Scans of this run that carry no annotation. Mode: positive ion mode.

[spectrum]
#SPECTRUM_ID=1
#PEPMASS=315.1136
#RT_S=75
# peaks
(105.032,53)
(123.045,4)
(142.050,5)
(149.058,89)
(150.063,8)
(151.055,4)
(164.077,4)
(173.984,4)
(177.090,100)
(178.095,13)
(184.097,5)
(207.144,6)
(253.142,5)
(253.212,4)
(295.195,6)
(305.157,5)
(313.166,23)

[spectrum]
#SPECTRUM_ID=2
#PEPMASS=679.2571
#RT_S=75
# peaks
(167.078,5)
(198.008,6)
(205.993,5)
(206.090,5)
(228.051,6)
(230.940,5)
(240.891,5)
(286.034,5)
(307.033,8)
(337.103,60)
(338.106,10)
(365.135,100)
(366.138,26)
(367.144,14)
(378.078,5)
(383.138,6)
(385.223,5)
(397.056,5)
(426.067,6)
(437.069,6)
(515.055,5)
(661.563,6)

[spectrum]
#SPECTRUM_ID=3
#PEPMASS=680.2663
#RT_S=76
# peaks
(101.023,5)
(192.091,5)
(204.031,6)
(247.086,7)
(293.081,6)
(295.937,5)
(297.022,5)
(324.013,6)
(337.101,61)
(338.104,6)
(339.106,5)
(365.134,100)
(366.139,29)
(367.136,6)
(368.941,6)
(381.263,9)
(398.031,5)
(429.097,5)
(446.098,5)
(455.074,6)
(488.559,5)
(571.521,6)

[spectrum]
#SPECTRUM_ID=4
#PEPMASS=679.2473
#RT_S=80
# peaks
(137.062,6)
(149.053,6)
(159.036,5)
(252.055,6)
(263.091,6)
(267.056,7)
(311.082,6)
(329.021,8)
(337.104,68)
(338.105,17)
(339.104,6)
(365.135,100)
(366.140,23)
(367.136,7)
(385.228,6)
(399.313,7)
(407.022,6)
(451.143,6)
(483.339,11)
(502.486,6)
(595.076,6)
(599.761,6)

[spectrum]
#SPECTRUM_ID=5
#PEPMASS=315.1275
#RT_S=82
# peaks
(91.057,4)
(105.032,39)
(106.034,5)
(123.043,7)
(149.058,100)
(150.067,10)
(151.045,4)
(177.090,78)
(178.092,14)
(188.990,5)
(237.086,4)
(244.002,4)
(264.066,5)
(299.236,4)
(313.162,16)

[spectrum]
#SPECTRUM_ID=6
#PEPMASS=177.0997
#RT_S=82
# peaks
(87.094,6)
(105.032,100)
(106.038,6)
(106.995,5)
(107.047,6)
(107.088,6)
(108.029,6)
(113.096,6)
(115.021,9)
(116.973,7)
(123.042,22)
(135.104,6)
(140.071,6)
(141.090,8)
(141.962,6)
(142.090,7)
(143.105,7)
(147.027,6)
(158.003,6)
(159.101,6)
(166.028,6)

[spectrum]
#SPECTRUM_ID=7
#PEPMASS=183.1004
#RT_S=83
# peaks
(90.968,5)
(97.062,5)
(97.969,15)
(99.967,5)
(113.965,9)
(119.082,5)
(123.041,5)
(125.059,5)
(129.980,5)
(130.043,5)
(138.048,5)
(141.957,11)
(148.053,5)
(155.069,5)
(159.969,7)
(163.032,5)
(163.078,5)
(165.088,12)
(167.062,5)
(167.103,10)
(181.082,16)
(183.097,100)

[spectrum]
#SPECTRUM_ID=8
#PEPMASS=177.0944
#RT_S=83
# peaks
(105.032,100)
(106.038,10)
(106.993,19)
(112.954,9)
(114.968,10)
(123.042,24)
(124.999,9)
(131.031,11)
(135.037,8)
(141.089,7)
(143.102,9)
(144.114,12)
(147.030,10)
(159.051,10)
(159.101,9)
(159.945,9)

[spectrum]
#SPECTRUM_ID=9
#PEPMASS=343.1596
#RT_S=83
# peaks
(105.033,41)
(106.035,7)
(126.942,5)
(163.074,100)
(164.078,25)
(165.054,5)
(181.089,6)
(183.097,26)
(184.105,6)
(185.123,5)
(249.087,5)
(299.109,5)
(327.245,4)
(341.268,4)

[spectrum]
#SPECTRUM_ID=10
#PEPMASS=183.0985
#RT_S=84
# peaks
(95.046,5)
(97.968,11)
(103.056,6)
(109.062,5)
(113.964,8)
(123.043,5)
(125.058,10)
(125.990,6)
(133.029,5)
(139.078,5)
(141.957,14)
(147.053,5)
(149.097,6)
(150.067,5)
(155.079,4)
(159.969,5)
(165.054,4)
(165.087,15)
(167.105,11)
(171.900,4)
(181.084,20)
(183.098,100)

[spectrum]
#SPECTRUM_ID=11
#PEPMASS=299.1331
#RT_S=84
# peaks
(79.875,7)
(91.057,6)
(95.082,6)
(105.033,48)
(106.033,10)
(124.045,6)
(133.049,8)
(153.004,7)
(160.995,10)
(177.089,100)
(178.094,17)
(179.093,10)
(183.011,7)
(195.943,5)
(235.122,7)
(247.086,6)
(257.243,19)
(258.244,6)
(261.108,6)
(264.751,6)
(295.185,7)
(297.055,10)

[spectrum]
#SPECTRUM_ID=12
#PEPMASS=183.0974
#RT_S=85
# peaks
(97.967,8)
(107.086,4)
(109.064,4)
(112.975,3)
(129.036,5)
(133.029,4)
(139.038,3)
(140.043,4)
(141.092,6)
(141.956,14)
(143.104,4)
(144.002,4)
(145.927,3)
(147.046,4)
(147.118,4)
(150.062,3)
(159.968,3)
(164.118,4)
(165.086,8)
(167.110,7)
(181.085,15)
(183.098,100)

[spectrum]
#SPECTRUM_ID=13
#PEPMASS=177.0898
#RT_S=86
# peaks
(96.958,5)
(105.032,100)
(106.039,7)
(115.980,6)
(123.043,23)
(125.005,5)
(125.023,6)
(127.053,6)
(129.023,6)
(135.944,6)
(139.071,6)
(141.091,23)
(142.096,7)
(143.104,5)
(145.044,5)
(147.045,6)
(150.023,6)
(156.967,5)
(158.006,6)
(161.091,6)
(175.134,5)
(177.089,94)

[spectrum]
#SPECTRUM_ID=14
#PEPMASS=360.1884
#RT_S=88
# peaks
(76.972,4)
(105.033,50)
(119.089,6)
(129.057,4)
(145.070,4)
(163.074,100)
(164.076,8)
(205.090,4)
(231.106,4)
(275.095,4)
(321.038,4)
(321.112,5)
(343.152,12)

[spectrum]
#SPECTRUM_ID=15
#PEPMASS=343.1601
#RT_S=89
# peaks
(105.032,46)
(106.034,5)
(163.074,100)
(164.077,14)
(181.085,13)
(183.100,25)
(184.098,7)
(327.084,5)

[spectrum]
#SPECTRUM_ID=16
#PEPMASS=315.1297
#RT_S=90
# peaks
(105.032,42)
(106.035,7)
(149.059,100)
(150.063,10)
(177.090,89)
(178.092,11)
(184.094,4)
(199.097,4)
(201.119,4)
(215.020,7)
(291.874,4)
(296.228,4)
(299.078,4)
(313.160,16)

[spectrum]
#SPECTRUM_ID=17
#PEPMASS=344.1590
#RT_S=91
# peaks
(105.032,72)
(106.032,10)
(116.058,5)
(125.094,6)
(126.052,5)
(135.010,5)
(135.042,6)
(162.943,6)
(163.074,100)
(164.076,13)
(173.122,5)
(183.099,15)
(207.138,6)
(215.070,5)
(233.114,6)
(301.127,5)
(304.063,6)
(326.092,6)
(326.871,6)
(326.929,5)
(327.073,7)
(327.109,5)

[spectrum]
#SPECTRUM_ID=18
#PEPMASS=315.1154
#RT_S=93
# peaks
(105.033,63)
(106.036,6)
(124.049,6)
(125.052,6)
(135.081,9)
(141.092,6)
(149.058,99)
(149.095,6)
(150.065,19)
(163.151,6)
(177.091,100)
(178.092,18)
(199.005,7)
(210.093,7)
(215.067,9)
(221.092,6)
(277.071,6)
(281.243,6)
(289.052,6)
(295.127,6)
(299.016,6)
(313.155,20)

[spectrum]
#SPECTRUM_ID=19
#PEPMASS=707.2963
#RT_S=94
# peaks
(177.084,8)
(218.166,8)
(249.094,8)
(268.029,8)
(289.072,7)
(365.135,100)
(366.136,40)
(369.037,7)
(395.963,7)
(400.040,7)
(411.248,8)
(426.046,7)
(426.999,10)
(427.114,8)
(437.926,9)
(440.084,7)
(455.982,8)
(464.097,8)
(464.538,9)
(480.075,7)
(501.052,8)
(549.013,8)

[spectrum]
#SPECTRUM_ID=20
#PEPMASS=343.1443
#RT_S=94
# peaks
(105.033,62)
(106.036,4)
(153.090,5)
(156.074,6)
(163.074,100)
(164.078,23)
(164.105,4)
(167.029,6)
(181.085,4)
(191.073,5)
(197.083,5)
(199.055,4)
(237.092,5)
(246.893,6)
(281.170,5)
(318.064,5)
(327.075,13)
(343.143,5)

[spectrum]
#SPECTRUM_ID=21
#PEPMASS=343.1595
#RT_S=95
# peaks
(105.032,24)
(106.035,5)
(163.073,100)
(164.077,21)
(181.081,5)
(183.101,4)

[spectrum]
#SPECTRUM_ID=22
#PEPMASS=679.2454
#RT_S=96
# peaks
(163.075,6)
(177.094,5)
(219.095,5)
(239.052,5)
(265.004,6)
(283.073,6)
(333.108,6)
(337.102,57)
(337.196,6)
(337.239,6)
(338.102,15)
(365.133,100)
(366.135,39)
(367.138,12)
(401.095,7)
(416.104,5)
(473.121,6)
(511.515,6)
(521.328,6)
(582.144,7)
(599.113,5)
(665.152,5)

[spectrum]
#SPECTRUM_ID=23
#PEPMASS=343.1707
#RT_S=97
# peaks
(77.885,4)
(105.033,38)
(106.036,8)
(149.061,5)
(163.075,100)
(164.076,17)
(168.100,5)
(171.067,5)
(185.107,4)
(192.102,4)
(193.048,5)
(255.081,5)
(303.062,6)
(327.081,7)
(341.271,5)

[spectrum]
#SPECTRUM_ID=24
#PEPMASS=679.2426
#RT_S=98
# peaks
(105.031,4)
(141.021,5)
(198.019,4)
(239.052,4)
(291.100,5)
(333.337,4)
(337.102,48)
(338.107,8)
(365.097,6)
(365.135,100)
(366.135,33)
(383.095,4)
(417.094,4)
(462.099,4)
(471.100,4)
(486.088,5)
(529.137,4)
(577.549,5)
(581.540,4)
(583.565,4)
(588.108,4)
(630.058,5)

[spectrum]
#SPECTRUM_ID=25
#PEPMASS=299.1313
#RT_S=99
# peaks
(105.032,72)
(106.036,19)
(140.988,6)
(141.087,11)
(161.141,8)
(177.090,100)
(178.095,15)
(183.030,7)
(191.155,6)
(191.928,6)
(203.019,7)
(205.080,7)
(233.090,6)
(257.245,42)
(258.046,6)
(258.246,10)
(259.027,6)
(276.254,6)
(284.158,7)
(297.056,6)
(297.137,6)
(297.166,11)

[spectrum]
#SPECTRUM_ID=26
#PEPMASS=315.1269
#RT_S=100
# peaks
(105.032,64)
(106.038,12)
(114.981,6)
(117.032,5)
(123.044,11)
(133.026,5)
(149.058,93)
(150.062,9)
(157.079,8)
(160.131,5)
(165.087,6)
(169.083,7)
(177.089,100)
(178.094,10)
(179.044,7)
(307.059,5)
(313.060,6)
(313.159,13)

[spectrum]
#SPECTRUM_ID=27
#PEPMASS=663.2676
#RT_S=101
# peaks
(157.081,5)
(178.104,6)
(185.944,5)
(212.017,5)
(307.150,5)
(319.065,5)
(322.115,5)
(332.017,6)
(337.102,11)
(347.188,5)
(350.057,5)
(365.135,100)
(366.143,25)
(367.141,6)
(384.991,5)
(393.041,5)
(405.086,5)
(490.084,6)
(505.176,5)
(543.166,6)
(587.525,5)
(630.048,7)

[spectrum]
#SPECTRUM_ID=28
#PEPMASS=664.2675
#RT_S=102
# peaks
(109.023,5)
(176.994,5)
(179.097,6)
(211.065,6)
(263.972,6)
(267.053,7)
(276.978,7)
(337.100,11)
(338.108,8)
(365.135,100)
(366.141,42)
(367.145,14)
(377.031,5)
(418.098,7)
(418.789,6)
(442.096,7)
(463.159,6)
(468.557,6)
(510.562,8)
(533.247,6)
(538.983,8)
(550.505,5)

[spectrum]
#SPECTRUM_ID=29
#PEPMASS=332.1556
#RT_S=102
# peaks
(105.032,19)
(134.030,6)
(149.059,100)
(150.060,19)
(181.085,5)
(236.007,7)
(239.022,6)
(250.983,6)
(251.082,6)
(254.996,7)
(259.088,5)
(276.086,8)
(298.102,5)
(305.082,7)

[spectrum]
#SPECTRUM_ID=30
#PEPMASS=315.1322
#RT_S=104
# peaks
(105.033,29)
(106.035,18)
(123.041,5)
(124.930,5)
(149.059,100)
(150.061,19)
(157.967,5)
(160.992,5)
(177.089,100)
(178.092,9)
(191.106,5)
(197.130,5)
(205.112,6)
(220.014,5)
(227.047,6)
(237.080,7)
(247.055,5)
(262.167,5)
(271.873,5)
(290.050,5)
(295.188,6)
(313.159,22)

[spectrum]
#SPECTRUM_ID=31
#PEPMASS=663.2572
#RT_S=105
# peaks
(105.031,7)
(152.083,7)
(156.113,6)
(227.172,7)
(230.061,6)
(249.065,5)
(253.015,10)
(266.034,7)
(321.210,8)
(336.185,9)
(337.106,15)
(349.211,7)
(353.170,6)
(365.134,100)
(366.138,22)
(366.226,5)
(367.138,7)
(403.128,6)
(405.911,8)
(433.006,7)

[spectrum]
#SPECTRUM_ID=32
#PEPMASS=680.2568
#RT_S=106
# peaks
(105.031,6)
(106.050,5)
(149.058,5)
(185.115,6)
(205.129,4)
(271.978,5)
(337.102,75)
(338.107,19)
(339.108,9)
(348.107,4)
(355.168,6)
(365.133,100)
(366.138,29)
(381.119,4)
(385.229,6)
(450.155,5)
(486.355,4)
(548.049,4)
(559.150,5)
(587.703,5)
(594.582,4)
(678.028,5)

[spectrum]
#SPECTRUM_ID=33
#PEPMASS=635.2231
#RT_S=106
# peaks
(151.872,7)
(160.987,7)
(177.094,7)
(186.169,10)
(216.028,7)
(228.926,7)
(258.011,9)
(273.081,8)
(275.026,8)
(295.035,9)
(321.105,8)
(321.163,8)
(337.104,100)
(338.105,32)
(356.106,7)
(365.139,5)
(381.103,8)
(381.973,7)
(411.071,8)
(451.116,7)
(519.351,8)
(523.154,7)

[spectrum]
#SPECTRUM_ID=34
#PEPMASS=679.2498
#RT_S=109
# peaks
(204.017,6)
(234.050,6)
(247.064,5)
(285.799,6)
(326.986,5)
(337.103,73)
(338.107,6)
(338.146,5)
(339.104,6)
(356.293,7)
(365.135,100)
(366.139,24)
(367.156,5)
(401.111,6)
(413.113,5)
(414.201,5)
(449.114,6)
(453.121,5)
(510.118,5)
(566.257,5)
(625.182,6)
(653.000,6)

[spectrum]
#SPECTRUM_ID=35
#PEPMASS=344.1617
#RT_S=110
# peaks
(105.033,75)
(106.036,11)
(110.074,6)
(111.033,6)
(125.077,7)
(131.106,7)
(135.077,7)
(149.058,7)
(163.009,6)
(163.074,100)
(164.078,34)
(164.982,6)
(169.034,7)
(193.056,7)
(205.100,8)
(232.132,6)
(258.046,8)
(297.070,7)
(304.039,6)
(327.079,9)
(328.193,8)
(342.128,6)

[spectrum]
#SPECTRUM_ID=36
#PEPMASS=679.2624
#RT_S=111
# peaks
(178.996,4)
(187.977,5)
(197.010,6)
(220.091,5)
(235.088,5)
(243.112,4)
(273.068,5)
(292.088,5)
(297.132,5)
(337.100,65)
(337.901,5)
(338.109,25)
(339.106,5)
(339.141,4)
(365.091,5)
(365.134,100)
(366.139,30)
(372.152,5)
(501.114,5)
(585.878,6)
(642.395,6)
(677.593,5)

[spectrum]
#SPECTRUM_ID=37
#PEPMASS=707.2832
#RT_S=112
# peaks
(111.067,7)
(164.082,7)
(180.078,6)
(248.999,9)
(251.043,6)
(257.067,7)
(281.103,7)
(318.195,7)
(356.259,8)
(364.161,7)
(365.135,100)
(366.138,20)
(380.169,6)
(386.115,7)
(391.201,12)
(395.125,7)
(407.066,7)
(418.082,7)
(422.357,7)
(429.113,8)
(531.564,8)
(702.314,8)

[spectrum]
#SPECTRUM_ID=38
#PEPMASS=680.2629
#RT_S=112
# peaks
(105.035,5)
(139.033,5)
(179.042,5)
(223.101,6)
(275.054,5)
(321.105,5)
(322.114,5)
(323.105,6)
(337.105,66)
(338.109,44)
(362.069,5)
(364.715,6)
(365.135,100)
(366.137,51)
(367.197,5)
(375.111,5)
(377.333,5)
(505.153,8)
(529.055,6)
(600.545,6)
(615.275,6)
(651.999,6)

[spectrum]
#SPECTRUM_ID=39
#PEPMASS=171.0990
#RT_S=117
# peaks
(103.037,3)
(109.028,3)
(110.032,3)
(111.007,6)
(111.044,4)
(112.045,8)
(116.043,3)
(118.015,3)
(120.037,3)
(126.031,5)
(131.925,3)
(141.055,14)
(142.029,3)
(142.058,7)
(142.988,3)
(150.016,3)
(151.072,5)
(153.088,3)
(167.978,4)
(169.049,13)
(169.081,5)
(171.098,100)

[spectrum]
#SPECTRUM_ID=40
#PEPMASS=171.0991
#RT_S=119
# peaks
(93.031,2)
(102.017,2)
(103.054,2)
(107.952,2)
(108.024,2)
(109.027,2)
(111.006,3)
(111.044,4)
(123.081,2)
(124.047,2)
(126.029,5)
(129.023,2)
(129.937,2)
(141.033,1)
(141.054,12)
(142.058,3)
(150.077,2)
(151.072,2)
(153.088,2)
(155.105,2)
(169.048,12)
(171.099,100)

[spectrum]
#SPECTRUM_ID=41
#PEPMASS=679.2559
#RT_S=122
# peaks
(165.090,5)
(181.093,5)
(186.970,6)
(198.134,5)
(223.130,5)
(230.073,6)
(235.061,7)
(238.079,5)
(242.988,5)
(243.984,4)
(337.103,54)
(338.104,5)
(339.108,7)
(357.819,4)
(365.133,100)
(366.139,22)
(367.142,10)
(368.064,5)
(387.108,5)
(409.122,5)
(512.109,5)
(543.095,5)

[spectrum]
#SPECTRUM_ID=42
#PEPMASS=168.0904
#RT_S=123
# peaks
(96.083,10)
(105.032,10)
(108.087,10)
(109.028,17)
(110.034,10)
(111.006,48)
(111.044,11)
(117.090,27)
(121.050,12)
(123.041,11)
(131.105,16)
(138.076,16)
(139.072,18)
(141.052,19)
(148.070,13)
(149.116,100)
(150.116,11)
(151.077,15)
(152.083,12)
(165.044,11)
(166.049,10)
(168.089,56)

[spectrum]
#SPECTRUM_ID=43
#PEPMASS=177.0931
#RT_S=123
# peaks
(97.969,6)
(105.033,87)
(106.034,7)
(106.990,5)
(107.086,6)
(112.990,5)
(114.028,6)
(115.004,5)
(123.043,24)
(124.044,9)
(125.059,6)
(129.095,7)
(130.039,5)
(132.989,7)
(137.025,6)
(140.048,13)
(141.083,5)
(144.994,7)
(148.028,6)
(155.994,6)
(161.057,6)
(177.089,100)

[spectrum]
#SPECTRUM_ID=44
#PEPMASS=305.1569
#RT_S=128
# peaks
(94.039,12)
(122.036,18)
(123.044,6)
(137.059,100)
(138.061,31)
(145.109,9)
(153.067,9)
(169.051,7)
(181.063,10)
(185.077,7)
(223.050,7)
(225.041,7)
(231.042,7)
(253.085,7)
(259.060,7)
(265.111,7)
(267.051,12)
(273.115,12)
(274.087,8)
(286.135,9)
(303.142,7)
(305.154,37)

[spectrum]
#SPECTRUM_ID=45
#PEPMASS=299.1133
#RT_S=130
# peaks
(95.049,6)
(105.033,42)
(123.043,10)
(137.104,7)
(177.089,100)
(178.096,14)
(186.128,6)
(194.057,11)
(223.047,8)
(231.015,7)
(232.056,12)
(234.047,7)
(244.102,6)
(257.247,13)
(259.060,9)
(263.091,7)
(268.070,29)
(275.261,12)
(277.066,9)
(281.150,11)
(297.131,8)
(297.169,6)

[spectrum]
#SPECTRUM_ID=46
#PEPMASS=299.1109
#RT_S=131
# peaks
(105.033,55)
(106.040,8)
(137.060,8)
(177.090,100)
(178.092,17)
(185.080,11)
(185.118,8)
(198.086,7)
(209.984,7)
(211.054,8)
(222.128,7)
(223.051,7)
(227.104,7)
(232.061,9)
(245.136,9)
(257.243,17)
(259.069,13)
(268.068,25)
(273.107,7)
(275.255,13)
(281.104,11)
(297.156,10)

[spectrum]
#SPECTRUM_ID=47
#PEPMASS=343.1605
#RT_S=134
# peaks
(105.032,42)
(110.074,5)
(163.074,100)
(164.078,12)
(197.090,4)
(208.084,4)
(214.117,12)
(221.136,6)
(228.129,5)
(243.050,4)
(246.146,5)
(273.032,5)
(273.124,5)
(277.091,8)
(299.057,5)
(300.307,4)
(323.072,5)
(327.076,6)
(327.200,6)

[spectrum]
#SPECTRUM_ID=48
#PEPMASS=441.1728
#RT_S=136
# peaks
(110.071,7)
(123.046,8)
(153.019,8)
(153.051,7)
(175.076,7)
(178.983,8)
(181.048,8)
(193.040,9)
(197.119,7)
(201.060,7)
(202.085,7)
(214.159,7)
(219.098,9)
(239.142,8)
(245.075,8)
(251.087,7)
(292.165,7)
(327.209,10)
(351.107,8)
(394.122,8)
(439.170,12)
(441.171,100)

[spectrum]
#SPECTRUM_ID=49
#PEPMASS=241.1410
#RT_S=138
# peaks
(97.066,9)
(109.062,11)
(119.082,10)
(123.083,18)
(130.046,8)
(130.086,11)
(132.098,14)
(142.952,8)
(153.080,9)
(163.076,9)
(167.068,10)
(181.091,10)
(183.101,12)
(191.012,9)
(196.160,12)
(197.130,11)
(204.068,12)
(207.138,16)
(211.089,10)
(223.138,9)
(239.120,10)
(241.139,100)

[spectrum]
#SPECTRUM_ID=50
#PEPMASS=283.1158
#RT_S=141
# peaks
(93.067,9)
(96.046,9)
(111.115,9)
(123.121,10)
(127.036,9)
(140.998,11)
(149.066,9)
(163.111,10)
(191.067,9)
(196.064,9)
(206.078,11)
(207.095,12)
(209.118,9)
(217.072,13)
(219.139,9)
(226.050,10)
(229.218,9)
(237.120,11)
(241.013,20)
(265.136,24)
(281.135,32)
(283.112,100)

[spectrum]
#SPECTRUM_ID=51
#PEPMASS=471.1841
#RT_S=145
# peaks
(133.028,7)
(139.090,8)
(167.068,7)
(180.089,7)
(209.078,10)
(211.091,10)
(213.104,7)
(215.137,10)
(243.083,9)
(261.038,8)
(279.090,9)
(283.149,8)
(305.111,7)
(326.088,7)
(363.126,7)
(398.729,7)
(400.120,7)
(425.152,9)
(468.197,14)
(469.156,11)
(469.204,8)
(471.182,100)

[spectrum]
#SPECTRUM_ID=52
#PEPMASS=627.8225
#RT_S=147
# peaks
(132.078,6)
(238.146,6)
(253.094,13)
(265.144,9)
(283.150,38)
(284.155,13)
(285.151,6)
(334.158,7)
(337.099,12)
(365.132,21)
(366.144,7)
(367.172,9)
(369.138,9)
(467.189,6)
(493.232,9)
(497.666,6)
(520.661,6)
(560.307,6)
(567.095,7)
(579.292,8)
(604.258,7)
(627.819,100)

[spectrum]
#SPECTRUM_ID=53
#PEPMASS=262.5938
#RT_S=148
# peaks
(109.066,18)
(133.063,22)
(135.084,16)
(136.990,23)
(139.050,20)
(145.062,27)
(147.077,17)
(156.093,25)
(165.100,16)
(184.056,17)
(199.982,18)
(217.043,16)
(225.148,20)
(227.126,27)
(229.124,19)
(233.078,24)
(244.129,18)
(244.152,40)
(245.067,16)
(247.130,24)
(251.084,100)
(255.097,16)

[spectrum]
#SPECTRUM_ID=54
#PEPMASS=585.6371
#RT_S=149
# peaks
(129.099,10)
(229.118,6)
(241.061,5)
(249.109,5)
(255.122,5)
(267.159,5)
(281.129,5)
(283.150,11)
(285.188,5)
(323.149,13)
(326.158,6)
(337.106,6)
(343.103,6)
(354.715,6)
(355.169,6)
(365.141,9)
(454.752,5)
(475.763,7)
(540.281,5)
(576.756,5)
(580.616,8)
(585.634,100)

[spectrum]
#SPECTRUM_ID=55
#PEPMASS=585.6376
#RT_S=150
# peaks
(129.101,9)
(181.051,16)
(186.121,12)
(253.086,25)
(255.128,14)
(267.152,11)
(277.134,9)
(283.149,10)
(287.054,9)
(297.160,16)
(298.148,9)
(327.181,9)
(337.104,13)
(381.065,9)
(400.251,9)
(433.660,9)
(452.131,9)
(480.214,11)
(514.938,9)
(522.312,9)
(583.126,9)
(585.635,100)

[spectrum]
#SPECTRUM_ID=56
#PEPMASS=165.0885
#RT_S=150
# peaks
(95.038,13)
(103.054,16)
(105.033,100)
(106.035,25)
(109.100,16)
(119.082,13)
(124.054,23)
(125.054,13)
(131.050,23)
(132.055,27)
(139.092,13)
(139.981,14)
(144.043,16)
(145.054,15)
(147.041,13)
(149.019,13)
(149.096,13)
(150.060,16)
(152.074,17)
(155.064,15)
(163.074,51)
(165.086,14)

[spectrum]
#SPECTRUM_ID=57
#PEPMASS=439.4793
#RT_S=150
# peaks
(120.080,9)
(129.105,9)
(181.062,9)
(217.090,11)
(239.056,9)
(244.891,9)
(245.072,18)
(247.093,10)
(253.141,10)
(287.068,9)
(325.138,10)
(372.156,10)
(383.074,9)
(403.104,11)
(430.474,11)
(430.709,10)
(434.973,10)
(435.474,17)
(435.981,12)
(437.235,100)
(437.469,11)
(439.473,16)

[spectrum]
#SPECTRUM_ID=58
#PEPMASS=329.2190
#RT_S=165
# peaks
(105.031,4)
(113.070,3)
(121.067,2)
(127.050,2)
(137.062,2)
(149.059,14)
(155.105,4)
(158.090,4)
(167.070,3)
(175.117,6)
(177.094,2)
(221.015,2)
(270.164,3)
(271.081,2)
(281.029,2)
(299.042,2)
(309.027,2)
(312.189,8)
(313.198,3)
(327.171,3)
(327.210,3)
(329.216,100)

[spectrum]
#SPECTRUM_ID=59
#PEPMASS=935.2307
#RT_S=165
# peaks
(175.037,10)
(205.014,9)
(205.044,9)
(207.066,14)
(219.031,14)
(255.055,15)
(263.021,35)
(264.020,10)
(281.031,34)
(299.043,49)
(317.054,100)
(318.055,16)
(487.089,16)
(505.099,59)
(506.098,11)
(523.111,35)
(524.112,12)
(619.202,9)
(711.155,77)
(712.163,41)
(713.159,11)
(729.174,22)

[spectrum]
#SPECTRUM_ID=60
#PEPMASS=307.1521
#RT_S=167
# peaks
(121.063,5)
(129.086,6)
(136.049,4)
(153.014,9)
(156.076,5)
(175.075,5)
(181.048,12)
(183.096,6)
(187.149,4)
(194.978,6)
(197.125,5)
(201.113,9)
(212.973,5)
(223.133,5)
(246.209,6)
(251.191,5)
(265.150,5)
(273.161,5)
(274.176,5)
(285.090,5)
(286.061,5)
(307.150,100)

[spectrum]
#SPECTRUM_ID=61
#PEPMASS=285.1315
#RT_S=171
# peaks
(125.021,9)
(141.092,11)
(141.132,8)
(147.118,9)
(151.907,11)
(163.080,9)
(165.069,10)
(181.042,8)
(187.062,9)
(187.141,10)
(196.971,8)
(201.179,9)
(209.080,9)
(209.116,9)
(236.086,9)
(240.062,8)
(251.100,8)
(253.142,10)
(267.047,12)
(267.167,10)
(283.153,18)
(285.128,100)

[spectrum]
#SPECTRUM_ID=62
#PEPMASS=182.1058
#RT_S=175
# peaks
(107.069,17)
(163.132,100)
(164.136,8)
(182.105,20)

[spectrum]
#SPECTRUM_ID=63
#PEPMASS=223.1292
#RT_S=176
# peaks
(99.043,4)
(107.070,6)
(127.977,5)
(143.107,5)
(147.038,8)
(151.067,5)
(152.070,6)
(153.068,5)
(157.054,5)
(163.032,5)
(180.043,5)
(180.095,6)
(181.085,6)
(201.077,7)
(202.079,5)
(204.108,5)
(205.117,14)
(206.030,5)
(214.122,16)
(219.091,11)
(221.178,5)
(223.129,100)

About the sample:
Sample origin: Homo sapiens
MS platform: maXis
Preparation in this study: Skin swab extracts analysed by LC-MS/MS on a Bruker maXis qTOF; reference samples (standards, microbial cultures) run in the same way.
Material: skin swab
Dataset: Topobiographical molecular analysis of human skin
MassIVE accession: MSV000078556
